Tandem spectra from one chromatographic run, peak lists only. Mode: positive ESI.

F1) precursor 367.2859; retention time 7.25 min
(141.0974 6)|(150.9880 7)|(159.0139 7)|(165.0013 6)|(182.1678 7)|(184.0719 8)|(306.9481 9)|(365.0834 10)|(365.1370 100)|(365.7559 7)

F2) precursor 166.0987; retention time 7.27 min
(124.0885 90)|(125.0726 17)|(144.0001 5)|(148.0888 4)|(150.0713 6)|(154.0250 5)|(166.1006 100)

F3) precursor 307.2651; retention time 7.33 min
(81.0712 67)|(95.0868 100)|(109.1045 28)|(117.0677 13)|(121.1003 12)|(123.1185 28)|(135.1176 13)|(151.1514 15)|(173.1341 14)|(307.2685 99)

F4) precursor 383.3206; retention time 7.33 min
(75.0440 63)|(81.0685 56)|(95.0876 81)|(99.1173 73)|(137.0636 71)|(231.1466 54)|(315.1233 60)|(337.2354 60)|(364.2107 100)|(365.2989 85)

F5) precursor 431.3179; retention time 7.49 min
(85.0280 6)|(88.0488 7)|(129.0565 5)|(167.0537 6)|(191.0919 6)|(265.2520 6)|(301.2252 7)|(428.3533 6)|(429.2829 10)|(431.3203 100)

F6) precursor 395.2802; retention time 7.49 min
(122.0280 7)|(186.9943 10)|(241.0414 7)|(254.1530 7)|(347.3375 10)|(349.1930 9)|(357.6993 7)|(367.1968 13)|(393.3029 16)|(395.2792 100)

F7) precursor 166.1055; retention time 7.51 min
(82.9351 5)|(85.0407 7)|(108.0208 5)|(122.0757 5)|(124.0877 100)|(125.0808 7)|(125.0991 7)|(138.1016 5)

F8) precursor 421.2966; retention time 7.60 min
(90.9800 11)|(142.0838 10)|(169.0512 10)|(199.0022 10)|(209.0872 9)|(353.1523 9)|(398.2480 9)|(418.3893 12)|(419.3672 23)|(421.3026 100)

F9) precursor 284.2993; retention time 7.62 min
(85.1017 8)|(111.0833 11)|(111.1172 8)|(129.0911 9)|(139.1108 10)|(149.1352 11)|(195.1745 8)|(247.2467 14)|(265.2577 17)|(284.2976 100)

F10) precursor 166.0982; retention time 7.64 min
(81.0428 4)|(82.0256 5)|(84.9568 4)|(124.0479 4)|(124.0888 100)|(125.0941 5)|(148.0936 6)|(151.0183 5)|(166.1011 82)

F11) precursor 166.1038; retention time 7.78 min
(107.0607 7)|(124.0884 100)|(125.0802 10)|(148.0775 5)|(151.0875 5)

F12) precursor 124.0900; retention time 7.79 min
(116.9696 1)|(124.0884 100)

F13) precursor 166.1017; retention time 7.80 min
(84.0428 5)|(85.0401 5)|(110.0731 4)|(120.0785 4)|(120.9747 5)|(124.0882 99)|(125.0889 24)|(138.0940 4)|(148.0848 5)|(166.0979 100)

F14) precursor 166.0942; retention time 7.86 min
(81.0457 6)|(83.0582 5)|(107.9695 4)|(124.0882 100)|(125.0866 9)|(148.0869 19)|(149.0868 6)

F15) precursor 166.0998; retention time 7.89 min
(83.0608 3)|(107.0656 4)|(123.0817 3)|(124.0892 68)|(125.0737 12)|(148.0891 9)|(161.1385 3)|(166.0999 100)

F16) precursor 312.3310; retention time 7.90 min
(82.0744 7)|(93.0717 7)|(149.0601 31)|(165.1645 8)|(166.0674 8)|(230.1445 9)|(247.2441 8)|(270.2829 28)|(271.2875 8)|(312.3288 100)

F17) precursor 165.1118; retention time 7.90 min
(83.0632 8)|(84.0484 8)|(97.0784 8)|(120.0552 8)|(124.0869 100)|(125.0746 23)|(137.1067 7)|(148.0884 23)|(149.0798 6)

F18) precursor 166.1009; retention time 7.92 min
(83.0597 4)|(120.0779 3)|(124.0885 62)|(125.0742 12)|(126.0784 3)|(148.0849 6)|(149.0955 3)|(166.0995 100)

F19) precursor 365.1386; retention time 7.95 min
(90.9787 8)|(162.0682 8)|(187.8434 7)|(191.0763 7)|(195.0810 8)|(309.1322 9)|(334.3101 7)|(360.8204 5)|(363.2188 10)|(365.1425 100)

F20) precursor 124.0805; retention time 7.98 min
(83.0609 100)

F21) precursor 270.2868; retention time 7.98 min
(81.0693 3)|(83.0878 3)|(85.1016 6)|(97.1041 3)|(159.0666 3)|(168.0332 2)|(230.1420 15)|(231.1319 2)|(235.2072 3)|(270.2832 100)

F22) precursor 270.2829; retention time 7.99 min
(82.9492 3)|(83.0873 2)|(121.0788 2)|(124.0877 2)|(126.0298 2)|(127.0755 2)|(230.1409 5)|(231.1517 2)|(243.1298 4)|(270.2822 100)

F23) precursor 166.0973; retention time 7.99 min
(83.0202 4)|(83.0617 12)|(124.0888 100)|(125.0725 11)|(148.0883 9)|(149.0854 8)|(166.1004 85)

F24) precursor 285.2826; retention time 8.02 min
(80.9494 10)|(82.9450 7)|(85.1026 9)|(95.0860 7)|(97.0652 7)|(103.0771 6)|(110.9759 7)|(181.1148 6)|(187.1746 12)|(285.2823 100)

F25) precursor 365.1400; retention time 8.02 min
(99.1177 3)|(170.0305 6)|(222.1247 5)|(226.9561 5)|(265.1482 3)|(267.1221 4)|(297.1299 4)|(320.8754 4)|(363.1519 4)|(365.1385 100)

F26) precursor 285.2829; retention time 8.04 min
(85.1029 15)|(97.1047 7)|(111.0838 7)|(117.0933 13)|(121.1049 8)|(139.1128 7)|(149.1395 8)|(167.1471 9)|(173.1501 9)|(285.2846 100)

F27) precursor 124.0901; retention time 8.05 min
(83.0621 1)|(84.0604 1)|(119.0704 1)|(124.0885 100)

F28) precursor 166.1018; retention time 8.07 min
(120.0826 4)|(124.0888 83)|(125.0720 12)|(148.0892 7)|(149.0938 3)|(150.0899 4)|(166.0998 100)

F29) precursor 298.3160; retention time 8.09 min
(80.9476 8)|(82.9471 7)|(171.0629 7)|(171.0940 7)|(184.8913 21)|(229.2231 8)|(233.2406 9)|(252.0167 8)|(255.0137 7)|(298.3141 100)

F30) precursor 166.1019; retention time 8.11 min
(107.0612 6)|(124.0881 100)|(125.0891 7)|(126.0933 5)|(166.0999 70)

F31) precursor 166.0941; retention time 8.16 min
(83.0605 4)|(107.0615 10)|(124.0890 100)|(125.0794 7)|(148.0876 10)

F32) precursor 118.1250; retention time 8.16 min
(76.9331 19)|(94.9474 16)|(100.1162 19)|(118.1243 100)

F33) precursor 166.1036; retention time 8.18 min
(107.0627 6)|(115.9646 7)|(124.0677 6)|(124.0882 100)|(125.0868 11)|(148.0905 13)

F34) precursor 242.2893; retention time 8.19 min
(160.0089 8)|(216.1252 6)|(242.2875 100)

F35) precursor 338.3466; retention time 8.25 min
(83.0879 12)|(85.1009 10)|(111.1189 7)|(122.1047 7)|(125.1355 9)|(128.1048 7)|(240.2370 7)|(321.3195 15)|(322.3224 12)|(338.3467 100)

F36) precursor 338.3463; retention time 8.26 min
(81.0715 8)|(83.0860 7)|(95.0884 8)|(125.0970 8)|(135.1149 5)|(240.2366 6)|(303.3071 10)|(321.3204 32)|(322.3283 6)|(338.3460 100)

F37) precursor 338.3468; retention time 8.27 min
(97.1029 15)|(111.1169 11)|(114.0929 6)|(139.1141 7)|(142.1256 9)|(149.1353 9)|(254.2511 7)|(296.3317 6)|(321.3191 17)|(338.3457 100)

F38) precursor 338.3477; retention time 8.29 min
(81.0714 7)|(83.0896 6)|(95.0855 4)|(109.1030 5)|(111.1194 7)|(128.1077 7)|(142.1228 5)|(303.3186 6)|(321.3227 17)|(338.3461 100)

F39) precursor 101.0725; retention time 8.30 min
(100.0768 7)|(100.0967 4)|(100.1135 22)|(101.0722 100)

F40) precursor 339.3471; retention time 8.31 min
(95.0868 6)|(97.0653 5)|(135.0050 4)|(149.1138 5)|(153.0796 5)|(321.3227 15)|(322.2252 5)|(322.3272 10)|(337.1106 100)|(337.1637 5)

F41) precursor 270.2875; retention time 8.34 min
(134.9987 34)|(146.0514 40)|(172.0916 30)|(173.0677 41)|(198.1120 50)|(210.1424 39)|(230.1497 100)|(231.1561 71)|(233.0291 41)|(233.1230 33)

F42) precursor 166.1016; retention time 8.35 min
(84.0448 3)|(85.0375 3)|(124.0891 75)|(124.1277 3)|(125.0739 8)|(148.0870 11)|(166.1012 100)

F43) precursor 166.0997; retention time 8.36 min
(107.0659 4)|(124.0892 72)|(125.0866 9)|(166.1004 100)

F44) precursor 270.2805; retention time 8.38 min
(82.0286 8)|(131.0634 10)|(173.0847 8)|(207.2098 9)|(209.0813 8)|(225.2533 7)|(231.1461 8)|(235.1712 9)|(240.2393 8)|(270.2803 100)

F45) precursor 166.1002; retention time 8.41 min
(81.0461 3)|(107.0687 4)|(124.0891 72)|(125.0710 6)|(125.0894 5)|(148.0911 5)|(166.1004 100)

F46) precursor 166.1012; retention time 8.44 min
(84.0453 7)|(107.0626 6)|(124.0894 100)|(125.0736 8)|(125.0955 7)|(148.0901 8)|(166.0997 91)

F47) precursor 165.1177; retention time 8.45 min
(107.0544 5)|(123.0765 5)|(124.0892 100)|(126.0706 9)|(131.0418 7)|(137.0700 6)|(142.0690 6)|(148.0908 27)|(149.0868 5)|(165.1161 49)

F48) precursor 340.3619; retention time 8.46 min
(88.0770 6)|(122.0767 4)|(125.0990 3)|(241.2334 2)|(296.1706 5)|(338.1197 14)|(338.1683 3)|(338.1935 5)|(338.3445 7)|(340.3633 100)

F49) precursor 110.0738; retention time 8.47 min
(88.0065 6)|(93.0452 9)|(96.9268 6)|(96.9844 14)|(97.0100 29)|(97.0892 9)|(106.0152 51)|(110.0725 100)

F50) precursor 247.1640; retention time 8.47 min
(124.0877 100)|(125.0877 15)|(148.0873 20)|(161.0894 4)|(162.9959 4)|(190.0977 5)|(200.0463 4)|(206.1409 5)

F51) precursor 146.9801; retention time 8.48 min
(86.0829 5)|(87.0168 6)|(104.0458 29)|(121.9678 19)|(123.9628 100)|(130.0236 5)|(132.9629 4)|(146.9813 42)

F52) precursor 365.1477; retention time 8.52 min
(90.9765 37)|(158.9686 41)|(161.1254 15)|(182.8957 25)|(184.8988 21)|(226.0339 15)|(226.9529 100)|(250.1146 14)|(252.8777 27)|(363.1771 18)

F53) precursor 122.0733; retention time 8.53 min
(95.0626 100)|(114.9819 81)

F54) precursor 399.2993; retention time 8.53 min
(101.0739 65)|(134.9995 84)|(148.0057 89)|(158.0375 100)|(170.0273 68)|(196.8747 70)|(284.8176 97)|(379.4020 73)|(397.1795 81)|(397.2906 73)

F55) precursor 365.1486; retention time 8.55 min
(102.0742 33)|(133.1158 32)|(158.9634 88)|(182.1637 27)|(184.8902 100)|(191.0249 37)|(196.8755 27)|(226.9592 29)|(252.8738 40)|(363.3544 28)

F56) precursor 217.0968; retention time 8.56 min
(80.9479 48)|(82.9460 34)|(90.9768 100)|(151.9429 41)|(158.0666 50)|(170.9621 48)|(173.0891 31)|(174.1048 31)|(175.1208 40)|(189.1206 47)

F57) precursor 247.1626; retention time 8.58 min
(80.9454 7)|(124.0867 100)|(125.0902 5)|(148.0893 13)|(161.0683 4)|(165.1124 11)|(247.1646 20)

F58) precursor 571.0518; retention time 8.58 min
(81.0315 9)|(87.0450 11)|(117.0917 15)|(184.8898 9)|(186.1242 14)|(313.2706 9)|(336.9956 9)|(568.3655 8)|(569.4360 13)|(571.0576 100)

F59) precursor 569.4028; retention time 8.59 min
(186.1258 100)|(226.9401 56)|(267.1733 72)|(310.3172 70)|(335.1060 65)|(388.3798 63)|(430.2911 56)|(430.9162 61)|(550.5016 57)|(551.5394 57)

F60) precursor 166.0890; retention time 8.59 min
(84.0438 6)|(85.0401 5)|(107.0615 4)|(124.0867 100)|(125.0795 9)|(148.0890 15)

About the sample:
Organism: Homo sapiens
MS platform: impact
Study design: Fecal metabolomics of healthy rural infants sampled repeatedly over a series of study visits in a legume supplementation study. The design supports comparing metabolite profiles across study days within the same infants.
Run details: clinical group: healthy; extract: ethanol-water (9:1); material: feces; time: day 18; method: C18 reverse phase, ESI positive, Maxis Impact HD
Title: Malawi Legume Study
Repository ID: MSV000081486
